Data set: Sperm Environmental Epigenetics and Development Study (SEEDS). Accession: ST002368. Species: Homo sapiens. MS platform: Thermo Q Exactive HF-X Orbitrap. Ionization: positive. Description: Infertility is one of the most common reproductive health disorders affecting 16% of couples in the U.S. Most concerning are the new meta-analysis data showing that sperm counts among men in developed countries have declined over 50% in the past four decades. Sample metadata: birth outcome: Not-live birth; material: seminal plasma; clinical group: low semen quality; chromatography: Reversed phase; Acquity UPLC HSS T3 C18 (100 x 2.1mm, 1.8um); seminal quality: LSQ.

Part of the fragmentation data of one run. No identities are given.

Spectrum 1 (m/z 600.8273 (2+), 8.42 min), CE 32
- Major [>20%]: 84.0445	84.0809	86.0966	110.0717	129.1025	201.1239	578.8316	579.3306
- Minor [<20%]: 101.0708	102.0549	111.0753	120.0809	128.0700	130.0492	133.0610	136.0752	141.1015	147.0768	156.0780	173.1285	183.1126	185.0923	186.1227	187.1443	234.1077	237.1269	369.1443	397.1382	464.3004	510.3292	582.2913	600.8280	689.9971	690.3297	696.0236	696.3353

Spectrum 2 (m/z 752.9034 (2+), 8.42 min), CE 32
- Major [>20%]: 110.0715	129.1023	752.9069
- Minor [<20%]: 120.0803	129.0681	130.0498	136.0753	147.0770	156.0773	185.1650	197.1294	201.1244	216.0959	235.1441	240.1351	420.3116	422.3292	577.3282	595.3572	623.3118	665.8619	679.8663	682.3453	694.3719	743.3945	743.8973	744.3909	746.3716	746.7081	747.0424	800.4273	811.3925	812.4046	849.4745	910.4609	1023.5579

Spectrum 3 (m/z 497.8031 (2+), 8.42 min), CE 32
- Major [>20%]: 84.0809	86.0964	110.0715	201.1233	451.2631	475.2963	479.2894	479.7936	480.2934	488.2910	488.7935	489.2959	497.8016	586.3443
- Minor [<20%]: 72.0808	81.0699	84.0444	107.0493	119.0497	123.0443	129.1024	130.0499	130.0855	147.1133	156.0771	165.0548	434.2647	452.2716	457.2846	466.2845	466.8000	470.2828	470.7917	475.8051	476.3005	586.6675

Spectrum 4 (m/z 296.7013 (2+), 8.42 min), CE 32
- Major [>20%]: 281.0514	299.0616
- Minor [<20%]: 73.0470	84.0448	84.0809	130.0499	195.8769	265.0206	266.9998	279.1747	281.9129	283.0293	285.0472	569.3105

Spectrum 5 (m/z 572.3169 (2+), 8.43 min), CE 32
- Major [>20%]: 86.0965	133.0610	232.1298
- Minor [<20%]: 84.0445	84.0807	87.0553	101.0711	102.0545	110.0717	129.1024	171.1483	185.1649	199.1440	201.1229	203.1035	212.1025	213.0864	213.1603	215.1016	230.1145	231.0983	241.0810	242.1504	243.1363	259.0932	341.2179	360.1419	473.2273	554.2808	682.3383	700.3468	795.4182	796.3968	813.4354	814.4372	912.5038

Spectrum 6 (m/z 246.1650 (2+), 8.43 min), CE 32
- Major [>20%]: 183.9123	199.9439	213.9601	215.1645	217.9544	231.9687	237.1601
- Minor [<20%]: 55.0545	70.0655	85.0285	112.0870	114.1028	145.1243	157.0861	165.9019	167.1174	167.9189	168.9259	174.1272	175.1183	185.9286	188.1216	193.1360	201.1684	201.9229	203.9391	206.1597	207.1359	208.1373	214.1565	219.9317	223.1617	228.1527	228.6550	237.6601	246.1664

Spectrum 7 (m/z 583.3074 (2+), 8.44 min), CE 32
- Major [>20%]: 86.0965	110.0715	185.1654	196.0959
- Minor [<20%]: 83.0608	84.0445	93.0449	101.0709	102.0545	111.0745	133.0612	156.0778	195.0871	201.1238	210.0930	213.1598	229.1192	238.6045	267.1148	269.1623	309.6581	381.1696	381.6725	423.7153	437.7115	468.2317	487.2476	498.2417	525.2844	580.2812	761.3244	825.4023	934.4888	935.4553	936.4315	953.4484

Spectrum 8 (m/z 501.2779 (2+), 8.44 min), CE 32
- Major [>20%]: 110.0715	457.2860	470.2794	479.2835	479.7857	492.2736	501.2788
- Minor [<20%]: 81.0701	84.0444	84.0808	86.0962	107.0486	112.1119	119.0494	121.0649	123.0445	136.0766	147.0455	156.0773	165.0548	201.1245	350.2333	426.2711	439.2779	444.2929	448.2803	448.7835	457.7879	461.2735	468.2775	469.2702	469.7760	470.7797	483.2409	492.7764	514.2843

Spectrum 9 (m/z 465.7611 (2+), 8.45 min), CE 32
- Major [>20%]: 72.0809	84.0811	86.0966	110.0722	118.0858	130.0881	222.1510	336.2588	420.3079	434.2806	447.2888	448.2825	456.2898	456.7985
- Minor [<20%]: 70.0658	81.0706	84.0453	101.0714	102.0557	114.1044	125.0987	147.1148	156.0800	185.1662	203.1065	231.1736	241.0847	290.2133	310.3369	333.2091	334.2267	343.2294	419.3067	443.8077	447.8000	577.0757

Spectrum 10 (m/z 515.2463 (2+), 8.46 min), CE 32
- Major [>20%]: 81.0701	108.0809	272.1265	398.1968	399.1997	497.2744
- Minor [<20%]: 82.0732	84.0445	84.0809	86.0961	99.0806	106.0649	107.0488	107.0728	109.0840	110.0718	118.0654	120.0807	121.0647	123.0430	129.1026	132.0807	146.0969	164.0712	165.0536	226.1226	233.1411	234.1477	235.1532	271.1185	273.1338	352.1920	353.1948	469.2762	496.2675	652.3749

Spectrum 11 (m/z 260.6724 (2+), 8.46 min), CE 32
- Major [>20%]: 251.6674	252.1691	260.6729
- Minor [<20%]: 69.0703	71.0857	81.0698	84.0809	95.0861	99.0803	124.0758	129.1021	143.1029	168.9246	194.6151	195.1177	200.1549	201.1266	203.9383	209.6405	211.1458	213.9616	220.1535	223.1575	228.6655	229.1679	231.9716	237.6691	242.6637	316.2275	485.3054

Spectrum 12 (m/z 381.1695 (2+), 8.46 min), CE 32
- Major [>20%]: 86.0965	110.0714	196.0957	210.0926	238.6035	267.1143	309.6589	381.1714
- Minor [<20%]: 111.0547	111.0746	143.1178	167.0927	171.1136	187.0900	195.0887	196.5973	197.1035	201.1232	210.5950	224.6064	225.1030	228.1338	229.1187	234.0978	239.1044	246.0966	253.1161	254.1248	264.1087	267.6154	282.1213	310.1576	323.6582	343.1612	419.1771	533.2259

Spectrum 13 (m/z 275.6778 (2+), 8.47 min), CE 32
- Major [>20%]: 84.0810	266.6726	275.6785	403.2579
- Minor [<20%]: 64.9843	67.0548	101.8267	230.1406	234.1507	235.1573	243.1543	266.1635	267.1702	302.7996	335.6465	404.2517	422.2519

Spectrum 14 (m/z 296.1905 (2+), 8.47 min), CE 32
- Major [>20%]: 84.0445	130.0500	299.0620	417.3110
- Minor [<20%]: 56.0500	84.0809	85.0287	102.0549	108.0804	131.0527	147.0767	191.1525	200.1554	209.1570	219.1613	233.1591	255.6743	261.1555	273.1913	273.6871	278.6773	279.1646	281.0516	283.0305	287.6772	334.2394	335.2401	399.3008	400.2938	418.3131	462.3285	463.3266	546.3574	569.3085	574.3503	575.3572

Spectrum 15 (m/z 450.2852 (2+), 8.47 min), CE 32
- Major [>20%]: 450.2848
- Minor [<20%]: 70.0651	72.0805	81.0697	84.0447	84.0808	86.0182	86.0964	99.0811	110.0714	112.5627	162.1300	200.6919	207.1248	208.1342	274.1794	288.1965	303.8063	315.2054	319.7991	320.1828	334.2002	377.6951	386.2699	404.2821	418.2616	432.2705	440.7695	441.2735	441.7824	900.2242

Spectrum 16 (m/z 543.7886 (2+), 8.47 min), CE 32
- Major [>20%]: 86.0965	110.0715	381.1699	381.6723	423.7152	437.7113	438.2130	487.2471	761.3337
- Minor [<20%]: 84.0444	84.0807	129.1024	195.0881	196.0950	201.1228	210.0925	224.6072	225.0989	234.1013	238.6046	264.1103	267.1143	282.1212	309.6600	323.6545	419.1795	424.2199	473.2502	480.2174	487.7487	533.2156	762.3411	874.4153	875.4126	973.4917	974.4852

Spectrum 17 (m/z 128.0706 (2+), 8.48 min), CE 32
- Major [>20%]: 82.0652	100.0761	113.0185	115.0146	128.0699
- Minor [<20%]: 50.6417	51.9399	55.0545	57.0451	70.0654	84.0443	84.0802	86.0595	96.9374	97.0031	99.0026	110.0597	112.1099	114.9484	132.9583	133.0242	216.0469

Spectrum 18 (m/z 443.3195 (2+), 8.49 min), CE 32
- Major [>20%]: 84.0809	112.1122	425.3135	425.8115	434.3155	434.8176
- Minor [<20%]: 70.0653	72.0807	81.0701	84.0445	86.0962	98.0966	99.0807	102.0548	110.0722	110.0970	113.1157	116.0719	129.1027	129.1391	172.1808	203.2257	261.1690	302.7897	381.1694	389.7785	390.2758	398.7878	407.2986	407.7899	408.3008	416.3021	416.8073	417.3010	433.7826	437.7074

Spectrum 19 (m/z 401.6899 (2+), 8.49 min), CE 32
- Major [>20%]: 70.0653	84.0444	86.0967	102.0557	112.0868	130.0650	146.0609	154.0503	159.0915	188.0708	205.0973	379.6952	441.2084	474.2801
- Minor [<20%]: 67.8594	69.8569	80.8000	82.0651	84.0804	86.1067	110.0722	115.0875	128.0716	130.0856	170.0630	269.1252	360.6764	488.8556	554.2982

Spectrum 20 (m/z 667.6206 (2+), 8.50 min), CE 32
- Major [>20%]: 101.0710	110.0716	129.1022	130.0499	147.0769	187.1446	197.1287	201.1237	215.1401	444.2867	779.7266	780.0624	780.3969	817.4211
- Minor [<20%]: 129.0662	132.1022	136.0758	142.1229	157.0970	223.1080	243.1355	310.2145	445.2864	585.0485	585.3079	613.3172	779.3918	780.7297	797.4319	803.1021	803.4406	803.7744	817.7554	845.7807	846.1249	846.4583

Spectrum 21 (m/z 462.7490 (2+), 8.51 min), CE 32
- Major [>20%]: 74.0601	84.0444	140.0708	203.1027	231.0977	418.2961	453.7445	462.7519	694.4022	695.4103
- Minor [<20%]: 84.0809	86.0969	101.0711	102.0552	106.0507	110.0714	129.1031	145.0623	159.0779	163.0731	168.0654	185.0934	204.1082	334.2383	400.2846	417.2971	423.2263	444.2594	454.2491	468.2556	515.3188	532.3411	607.3688	676.4062	805.4413	823.4495

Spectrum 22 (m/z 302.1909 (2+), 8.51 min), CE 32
- Major [>20%]: 256.1859	279.1885	279.6897	302.1915
- Minor [<20%]: 69.0700	109.0631	110.0715	139.1109	184.1703	213.1506	222.1565	247.1810	247.6818	256.6869	270.1822	293.1843	334.2382	402.3004	443.3033

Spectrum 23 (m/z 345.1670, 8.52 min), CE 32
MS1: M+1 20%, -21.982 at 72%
- Major [>20%]: 345.1662
- Minor [<20%]: 53.9115	84.0811	110.0712	150.0939	302.8051

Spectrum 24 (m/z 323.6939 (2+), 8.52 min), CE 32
- Major [>20%]: 72.0806	81.0701	84.0811	110.0718	190.8741	206.8702	208.8844	218.8689	249.1771	258.8613	272.1809	287.1636	295.1854	300.6956	305.1744	308.9351	314.6928	323.6956
- Minor [<20%]: 69.0704	72.8969	72.9376	76.0395	99.0801	119.0853	131.0876	147.0838	169.1015	183.1050	220.8845	229.1179	269.1557	269.7187	300.1913	302.8102	306.1785	465.2763

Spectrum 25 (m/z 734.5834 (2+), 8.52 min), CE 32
- Major [>20%]: 110.0714	381.1685
- Minor [<20%]: 102.0552	111.0742	120.0815	129.1030	130.0499	136.0762	147.0766	156.0769	185.1664	195.0873	196.0948	201.1242	251.1511	267.1151	269.1616	309.6599	381.6708	382.1708	400.6380	423.7147	437.7124	438.2215	487.2409	720.3344	725.3611	725.8193	729.3474	729.6077	729.8554	730.1038	730.3558	761.3339	979.4377	979.9467

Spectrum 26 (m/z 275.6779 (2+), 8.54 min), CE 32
- Major [>20%]: 60.0451	84.0806	106.0499	243.6723	260.9019	266.6733	267.1726	275.6777	417.3117
- Minor [<20%]: 55.0546	56.1056	57.6339	67.0543	79.4686	81.0695	103.7662	129.1029	204.9107	206.8901	225.6366	231.9549	243.1612	252.6735	257.6637	261.9008	266.1602	334.2333	398.2392

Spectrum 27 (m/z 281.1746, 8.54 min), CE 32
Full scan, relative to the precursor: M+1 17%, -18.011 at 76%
- Major [>20%]: 67.0544	69.0698	81.0334	81.0699	93.0703	95.0491	97.0648	111.0439	113.0598	123.1160	125.0603	133.1007	147.0811	147.1164	151.1119	165.1270	217.1607	235.1693	245.1537	263.1647
- Minor [<20%]: 55.0186	71.0494	79.0545	83.0492	87.0441	95.0859	101.0236	105.0705	107.0859	109.1013	115.0396	135.1176	183.0663	199.1492	203.1443	221.1539

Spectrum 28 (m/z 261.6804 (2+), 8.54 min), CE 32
- Major [>20%]: 229.6723	230.1743	238.6772	252.6754	253.1765	261.6808
- Minor [<20%]: 55.0546	69.0700	76.0395	81.0698	84.0810	84.9607	129.1017	144.1091	145.1021	165.0905	172.6182	181.6254	192.1564	192.6574	201.1620	201.6635	203.1029	209.0911	215.6759	220.6668	221.1674	226.1200	239.1817	243.1388	243.6711	244.1721	318.2393	401.3186	402.3113	447.3306

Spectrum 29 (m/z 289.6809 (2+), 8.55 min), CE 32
- Major [>20%]: 84.0810	239.1396	271.1681	280.1767	280.6757	281.1769	289.6805
- Minor [<20%]: 52.4644	55.0548	70.0654	81.0705	83.0859	85.0657	108.0804	145.1001	181.3109	203.8844	227.6552	228.1595	230.1282	230.9076	231.1388	234.1485	242.9301	271.6737	302.8132	349.1741	445.4648	459.0113	477.2644	532.0002

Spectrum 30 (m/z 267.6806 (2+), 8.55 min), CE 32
- Major [>20%]: 90.0551	120.0817	200.1546	244.6776	334.2392	417.3103	418.3099
- Minor [<20%]: 83.9625	84.0805	110.0716	209.1635	267.6818	271.2533	302.7427	430.0852

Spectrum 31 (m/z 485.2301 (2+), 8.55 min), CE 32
- Major [>20%]: 72.0812	84.0442	84.0808	86.0966	110.0714	120.0806	129.1020	137.0457	156.0772	166.0861	187.1078	201.1244	253.1190	331.1899	462.7987	463.3148	467.2585	475.7819	476.2795	476.7829
- Minor [<20%]: 69.0704	81.0700	88.0391	105.0666	112.1122	130.0492	130.0858	133.0627	142.0866	185.0962	215.1037	216.0972	313.1803	315.1944	463.8146	466.7780

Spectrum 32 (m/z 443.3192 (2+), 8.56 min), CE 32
- Major [>20%]: 84.0808	112.1126	129.1020	425.3129	425.8094	434.3142	434.8177
- Minor [<20%]: 70.0653	72.0814	81.0700	84.0444	86.0965	98.0964	99.0807	110.0719	116.0710	129.1377	130.0524	197.1024	214.1285	321.1544	376.2675	378.2622	407.2909	407.7919	416.3001	416.7967	417.3019	420.7853	427.9077	433.7896	436.9281	556.3292	642.3876	757.4056

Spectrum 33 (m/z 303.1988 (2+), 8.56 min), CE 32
- Major [>20%]: 184.1698	257.1936	257.6946	280.1964	280.6974	303.1987
- Minor [<20%]: 69.0696	109.0636	110.0715	120.1018	127.1116	206.1594	214.1562	220.1574	229.1626	234.1907	236.1703	239.1841	248.1884	248.6902	271.1906	281.2036	336.2551	404.3137

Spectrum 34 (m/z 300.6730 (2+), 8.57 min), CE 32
- Major [>20%]: 84.0444	101.0709	110.0715	130.0502	268.6656	277.6698	283.1574	291.6690	292.1698	300.6742	426.2802	436.2559
- Minor [<20%]: 71.0857	81.0698	99.0805	102.0551	117.0697	129.0692	141.0913	156.0781	185.0944	211.1337	221.1047	226.0988	227.1439	249.0989	267.1081	269.1668	278.1708	282.0498	282.6644	283.6567	334.2379	408.2646	427.2726	454.2733

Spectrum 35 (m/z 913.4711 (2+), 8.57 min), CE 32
- Major [>20%]: 129.1023	136.0759	226.1224	233.1651	243.1452	244.0917	245.0764	261.1701	358.1612	389.2121	503.2550	649.2974	666.3206	667.3231	765.3881	870.4670	878.4716	904.9546	913.4601	1061.5588
- Minor [<20%]: 130.0499	147.0764	185.0919	208.1087	209.0928	227.0666	230.1140	261.1142	362.2098	486.2265	520.2510	766.3832	904.4577	905.4479	948.4772	1160.6267

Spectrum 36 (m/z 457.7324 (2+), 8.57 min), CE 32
- Major [>20%]: 72.0808	256.1286	403.2306	532.2714	631.3409
- Minor [<20%]: 70.0654	84.0808	87.0553	88.0394	102.0546	110.0711	113.0709	115.0867	152.0714	157.0612	175.1180	183.1127	201.1245	211.1098	212.1402	229.1190	239.1033	240.1358	251.1375	274.1868	284.1230	287.1355	310.1773	405.7024	422.1999	448.2743	448.7703	449.2675	514.2586	533.2715	632.3507

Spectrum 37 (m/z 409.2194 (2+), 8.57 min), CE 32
- Major [>20%]: 409.2243
- Minor [<20%]: 72.0814	84.0447	84.0816	86.0966	110.0716	118.0866	262.1780	391.2111

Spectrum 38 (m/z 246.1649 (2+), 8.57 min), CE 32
- Major [>20%]: 183.9123	199.9435	201.9223	213.9598	217.9538	231.9698
- Minor [<20%]: 55.9346	66.9165	70.0654	85.0280	157.0859	165.9017	167.9181	168.9248	181.9332	185.9286	203.9389	215.1665	216.2697	223.1652	228.1545	232.9254	237.1588	237.6590	246.1642

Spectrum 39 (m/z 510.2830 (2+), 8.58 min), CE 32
- Major [>20%]: 110.0717	492.2738	501.2787	501.7798	510.2827
- Minor [<20%]: 72.0809	84.0440	84.0804	86.0968	107.0495	119.0487	121.0641	123.0432	129.1022	147.0437	156.0772	165.0544	201.1250	315.1984	460.2684	460.7661	469.2674	469.7752	470.2891	478.2790	478.7800	479.2776	483.2719	487.2785	488.7979	490.2868	492.7763	500.7850	502.2737	514.2813	625.3578

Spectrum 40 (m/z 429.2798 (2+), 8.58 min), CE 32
- Major [>20%]: 402.2658	411.2697	411.7720	420.2752	420.7760
- Minor [<20%]: 69.0701	81.0706	84.0445	84.0811	86.0966	88.0396	110.0710	114.1032	125.0968	130.0872	136.0759	248.1656	264.1606	278.1778	346.2231	355.2242	376.2437	378.2678	388.2679	389.2678	393.2652	393.7627	394.2542	397.2728	402.7655	407.7906	410.7727	419.7727	520.7978	576.3113	814.4868
